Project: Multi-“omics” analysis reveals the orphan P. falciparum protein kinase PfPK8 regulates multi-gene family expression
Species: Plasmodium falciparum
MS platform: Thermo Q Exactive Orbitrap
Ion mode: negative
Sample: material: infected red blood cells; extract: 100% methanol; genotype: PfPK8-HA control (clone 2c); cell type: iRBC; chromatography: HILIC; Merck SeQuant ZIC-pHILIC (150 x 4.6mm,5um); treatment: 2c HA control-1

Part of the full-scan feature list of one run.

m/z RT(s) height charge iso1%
94.980 1292 1.3e5 - -
89.024 1294 2.8e5 - -
112.978 1294 2.1e5 - -
90.971 1295 1.5e5 - -
112.979 1297 1.2e5 - -
112.972 1300 5.4e4 - -
112.992 1301 1.6e5 - -
90.971 1301 1.5e5 - -
180.959 1303 7.4e4 - -
100.986 1304 2.3e5 - -
94.980 1306 1.0e5 - -
112.977 1309 2.4e5 - -
140.966 1309 1.5e5 - -
98.967 1309 5.2e4 - -
136.949 1310 1.1e5 - -
152.927 1310 8.2e4 - -
176.942 1311 8.2e4 - -
132.984 1311 5.9e4 - -
131.083 1320 1.9e5 1 6
205.051 1320 5.6e4 - -
189.073 1321 1.3e5 1 15
98.967 1321 5.3e4 - -
112.998 1324 9.2e4 - -
156.944 1326 1.4e5 - -
112.994 1328 2.2e5 - -
94.980 1328 1.0e5 - -
148.962 1329 6.5e4 1 17
94.980 1334 1.0e5 - -
112.978 1335 2.3e5 - -
222.915 1335 6.3e4 - -
96.960 1337 2.9e5 - -
89.024 1341 3.2e5 - -
112.993 1341 1.7e5 - -
192.919 1343 5.1e4 - -
112.977 1345 2.0e5 - -
96.970 1348 5.1e5 - -
113.989 1350 2.1e5 - -
285.038 1354 5.7e4 - -
112.994 1355 2.2e5 - -
203.089 1356 3.6e5 - -
